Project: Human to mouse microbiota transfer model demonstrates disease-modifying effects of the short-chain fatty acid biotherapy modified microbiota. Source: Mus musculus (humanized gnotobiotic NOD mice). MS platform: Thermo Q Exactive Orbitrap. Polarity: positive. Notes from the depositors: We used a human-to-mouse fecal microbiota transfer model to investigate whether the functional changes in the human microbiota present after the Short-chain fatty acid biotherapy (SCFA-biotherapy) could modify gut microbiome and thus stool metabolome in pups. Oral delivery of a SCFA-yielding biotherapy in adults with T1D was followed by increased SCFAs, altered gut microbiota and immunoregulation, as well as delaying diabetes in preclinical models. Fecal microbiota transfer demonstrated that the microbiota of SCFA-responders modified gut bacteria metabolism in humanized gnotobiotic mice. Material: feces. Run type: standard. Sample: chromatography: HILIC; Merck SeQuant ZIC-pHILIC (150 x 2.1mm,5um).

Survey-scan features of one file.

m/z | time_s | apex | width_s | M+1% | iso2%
212.0166 | 635 | 1.1e5 | 10 | - | -
157.0288 | 635 | 9.8e4 | 14 | - | -
198.1130 | 635 | 8.2e4 | 7 | - | -
340.3027 | 636 | 2.3e5 | 24 | - | -
241.1026 | 636 | 1.1e5 | 11 | - | -
340.0425 | 636 | 1.0e5 | 12 | - | -
155.1070 | 636 | 8.8e4 | 31 | - | -
129.9573 | 637 | 1.5e5 | 58 | - | -
393.3124 | 637 | 7.6e4 | 10 | - | -
480.8534 | 637 | 9.5e4 | 19 | - | -
168.1134 | 637 | 7.9e4 | 16 | - | -
240.1099 | 638 | 1.7e5 | 22 | - | -
418.8526 | 638 | 1.1e5 | 7 | - | -
192.1678 | 638 | 1.0e5 | 13 | - | -
253.1917 | 638 | 9.7e4 | 17 | - | -
302.5659 | 638 | 9.0e4 | 11 | - | -
104.0743 | 638 | 8.9e4 | 11 | - | -
1052.7599 | 638 | 8.5e4 | 7 | - | -
174.0768 | 638 | 8.3e4 | 10 | - | -
133.0650 | 639 | 3.9e5 | 39 | - | -
189.0878 | 639 | 1.1e5 | 8 | - | -
253.9239 | 639 | 1.1e5 | 22 | - | -
125.0712 | 639 | 1.0e5 | 8 | - | -
498.3427 | 639 | 9.0e4 | 13 | - | -
252.1594 | 639 | 7.9e4 | 8 | - | -
340.3277 | 640 | 1.9e5 | 28 | - | -
130.1343 | 640 | 1.1e5 | 13 | - | -
186.9127 | 640 | 7.9e4 | 9 | - | -
778.8311 | 641 | 1.3e5 | 52 | - | -
105.0701 | 641 | 1.2e5 | 48 | - | -
552.8128 | 641 | 1.1e5 | 10 | - | -
542.8555 | 641 | 8.4e4 | 9 | - | -
222.1494 | 642 | 2.3e5 | 286 | - | -
262.1441 | 642 | 1.4e5 | 18 | - | -
88.0756 | 643 | 2.6e5 | 23 | - | -
564.8349 | 643 | 1.3e5 | 53 | - | -
180.1028 | 643 | 1.2e5 | 9 | - | -
127.0868 | 643 | 9.8e4 | 9 | - | -
674.8400 | 643 | 8.1e4 | 7 | - | -
166.9754 | 644 | 1.4e5 | 73 | - | -
162.0766 | 644 | 9.6e4 | 21 | - | -
215.1758 | 644 | 9.1e4 | 36 | - | -
130.9581 | 644 | 8.1e4 | 25 | - | -
140.9975 | 644 | 8.0e4 | 10 | - | -
676.8130 | 646 | 9.0e4 | 31 | - | -
402.0158 | 646 | 8.4e4 | 30 | - | -
173.1289 | 646 | 8.4e4 | 6 | - | -
137.0712 | 646 | 8.3e4 | 27 | - | -
244.1913 | 646 | 8.1e4 | 26 | - | -
694.8480 | 647 | 2.0e5 | 59 | - | -
396.8696 | 647 | 9.8e4 | 28 | - | -
348.7738 | 648 | 1.9e5 | 56 | - | -
209.1654 | 648 | 1.7e5 | 14 | - | -
679.4517 | 648 | 1.0e5 | 12 | - | -
118.0653 | 648 | 9.4e4 | 70 | - | -
454.3819 | 648 | 9.0e4 | 10 | - | -
185.1290 | 648 | 8.1e4 | 14 | - | -
340.4249 | 648 | 7.3e4 | 8 | - | -
526.8846 | 649 | 4.1e5 | 61 | - | -
100.1120 | 649 | 2.5e5 | 11 | - | -
212.1764 | 649 | 1.3e5 | 33 | - | -
210.1496 | 649 | 1.2e5 | 54 | - | -
252.9286 | 650 | 3.6e5 | 214 | - | -
126.0552 | 650 | 1.2e5 | 7 | - | -
212.0181 | 650 | 8.7e4 | 9 | - | -
268.1912 | 650 | 8.4e4 | 21 | - | -
606.8252 | 650 | 7.6e4 | 9 | - | -
766.8076 | 650 | 7.6e4 | 15 | - | -
248.1498 | 651 | 2.1e5 | 18 | - | -
464.8503 | 651 | 9.8e4 | 20 | - | -
453.2782 | 652 | 1.6e5 | 31 | - | -
192.1208 | 652 | 1.3e5 | 27 | - | -
227.1526 | 652 | 1.1e5 | 14 | - | -
252.1593 | 652 | 1.0e5 | 10 | - | -
682.5223 | 652 | 9.4e4 | 5 | - | -
137.0812 | 652 | 7.4e4 | 24 | - | -
164.0669 | 653 | 1.1e5 | 21 | - | -
671.8333 | 653 | 7.7e4 | 6 | - | -
732.7985 | 654 | 1.3e5 | 29 | - | -
186.9127 | 654 | 9.5e4 | 18 | - | -
424.0250 | 654 | 8.2e4 | 24 | - | -
358.9186 | 655 | 2.0e5 | 213 | - | -
626.8328 | 655 | 8.0e4 | 13 | - | -
182.0241 | 655 | 8.0e4 | 14 | - | -
332.8693 | 655 | 7.9e4 | 12 | - | -
548.8667 | 656 | 3.4e5 | 55 | - | -
334.8662 | 656 | 1.7e5 | 55 | - | -
240.1430 | 656 | 1.4e5 | 58 | - | -
212.1743 | 656 | 1.2e5 | 7 | - | -
462.8516 | 656 | 1.2e5 | 16 | - | -
340.0423 | 656 | 9.6e4 | 15 | - | -
233.9157 | 656 | 7.8e4 | 10 | - | -
121.9663 | 656 | 7.5e4 | 7 | - | -
228.2326 | 656 | 7.4e4 | 18 | - | -
402.8837 | 657 | 4.0e5 | 64 | - | -
132.9650 | 657 | 1.2e5 | 79 | - | -
124.0408 | 657 | 8.0e4 | 20 | - | -
229.1551 | 657 | 8.0e4 | 14 | - | -
100.0758 | 657 | 1.7e5 | 79 | - | -
170.1405 | 657 | 1.0e5 | 165 | - | -
244.1187 | 657 | 8.6e4 | 9 | - | -
147.9841 | 657 | 8.0e4 | 38 | - | -
99.0554 | 657 | 7.5e4 | 26 | - | -
307.2132 | 658 | 1.2e5 | 10 | - | -
542.8559 | 658 | 1.0e5 | 25 | - | -
256.1656 | 658 | 8.1e4 | 11 | - | -
340.2264 | 659 | 2.5e5 | 50 | - | -
352.2539 | 659 | 1.7e5 | 10 | - | -
702.4964 | 659 | 1.1e5 | 40 | - | -
184.1702 | 659 | 9.7e4 | 19 | - | -
380.8753 | 660 | 3.6e5 | 62 | - | -
340.3030 | 660 | 2.4e5 | 10 | - | -
208.1338 | 660 | 2.1e5 | 149 | - | -
472.3788 | 660 | 1.3e5 | 13 | - | -
240.1323 | 660 | 1.1e5 | 15 | - | -
1030.7789 | 660 | 8.9e4 | 23 | - | -
253.1800 | 660 | 8.6e4 | 6 | - | -
682.5204 | 660 | 7.8e4 | 6 | - | -
157.0288 | 660 | 7.5e4 | 19 | - | -
608.7966 | 661 | 1.1e5 | 8 | - | -
738.8110 | 661 | 1.0e5 | 36 | - | -
724.8126 | 661 | 9.6e4 | 22 | - | -
357.2834 | 661 | 8.9e4 | 20 | - | -
209.1548 | 661 | 8.2e4 | 18 | - | -
100.1119 | 662 | 2.5e5 | 9 | - | -
148.0607 | 662 | 1.2e5 | 24 | - | -
289.6408 | 662 | 1.0e5 | 13 | - | -
187.1081 | 662 | 9.6e4 | 34 | - | -
480.8528 | 662 | 8.8e4 | 32 | - | -
358.8959 | 662 | 8.0e4 | 8 | - | -
570.8483 | 663 | 2.2e5 | 54 | - | -
698.7923 | 663 | 1.1e5 | 20 | - | -
227.1992 | 663 | 1.1e5 | 11 | - | -
187.0694 | 663 | 1.1e5 | 17 | - | -
968.7788 | 663 | 9.2e4 | 22 | - | -
424.8650 | 664 | 2.2e5 | 55 | - | -
342.2659 | 664 | 1.7e5 | 20 | - | -
173.1289 | 664 | 9.3e4 | 17 | - | -
208.1706 | 664 | 8.8e4 | 10 | - | -
621.8569 | 664 | 8.5e4 | 11 | - | -
121.0399 | 664 | 8.0e4 | 26 | - | -
158.1653 | 664 | 7.9e4 | 12 | - | -
340.2043 | 665 | 1.4e5 | 33 | - | -
552.8124 | 665 | 1.4e5 | 29 | - | -
182.1908 | 665 | 1.3e5 | 64 | - | -
319.8962 | 665 | 1.1e5 | 13 | - | -
120.0658 | 665 | 8.4e4 | 24 | - | -
177.1026 | 665 | 7.7e4 | 27 | - | -
210.1119 | 665 | 7.6e4 | 6 | - | -
182.0818 | 666 | 1.3e5 | 24 | - | -
256.1657 | 666 | 1.1e5 | 11 | - | -
682.8217 | 666 | 1.0e5 | 20 | - | -
114.0664 | 666 | 9.0e4 | 84 | - | -
808.7972 | 666 | 8.7e4 | 15 | - | -
226.1806 | 666 | 8.2e4 | 12 | - | -
640.8349 | 666 | 7.7e4 | 7 | - | -
88.0756 | 667 | 2.7e5 | 24 | - | -
100.1118 | 667 | 2.5e5 | 6 | - | -
304.2483 | 667 | 9.6e4 | 11 | - | -
128.9442 | 667 | 9.3e4 | 9 | - | -
340.1908 | 668 | 2.3e5 | 13 | - | -
114.0552 | 668 | 1.6e5 | 24 | - | -
317.1725 | 668 | 1.1e5 | 59 | - | -
968.7753 | 668 | 1.0e5 | 11 | - | -
710.8181 | 668 | 9.5e4 | 16 | - | -
199.1699 | 668 | 8.1e4 | 16 | - | -
453.2783 | 669 | 1.4e5 | 8 | - | -
418.8493 | 669 | 1.2e5 | 46 | - | -
348.2574 | 669 | 9.4e4 | 54 | - | -
212.1232 | 670 | 3.9e5 | 40 | - | -
340.3161 | 670 | 1.9e5 | 23 | - | -
340.7186 | 670 | 1.3e5 | 7 | - | -
498.3421 | 670 | 1.2e5 | 8 | - | -
227.1391 | 670 | 1.2e5 | 44 | - | -
227.1526 | 670 | 1.2e5 | 9 | - | -
252.1591 | 670 | 8.8e4 | 25 | - | -
524.8127 | 670 | 8.3e4 | 18 | - | -
630.7759 | 670 | 7.8e4 | 12 | - | -
340.3275 | 671 | 1.8e5 | 9 | - | -
398.8423 | 671 | 8.7e4 | 15 | - | -
260.1499 | 671 | 8.3e4 | 30 | - | -
800.8129 | 672 | 2.0e5 | 60 | - | -
608.7946 | 672 | 8.2e4 | 13 | - | -
906.7762 | 672 | 7.8e4 | 11 | - | -
100.1119 | 673 | 2.7e5 | 18 | - | -
648.8180 | 673 | 1.2e5 | 49 | - | -
766.8068 | 673 | 1.1e5 | 19 | - | -
221.1174 | 673 | 9.5e4 | 27 | - | -
884.7947 | 674 | 1.4e5 | 48 | - | -
227.1993 | 674 | 1.3e5 | 15 | - | -
253.1798 | 674 | 8.2e4 | 6 | - | -
464.8441 | 674 | 8.1e4 | 15 | - | -
446.8462 | 675 | 3.0e5 | 61 | - | -
189.0740 | 675 | 2.8e5 | 16 | - | -
231.1343 | 675 | 1.6e5 | 174 | - | -
187.1449 | 675 | 1.2e5 | 49 | - | -
621.8570 | 675 | 1.2e5 | 9 | - | -
253.1915 | 675 | 9.6e4 | 7 | - | -
180.1028 | 675 | 9.6e4 | 45 | - | -
358.8963 | 675 | 8.4e4 | 10 | - | -
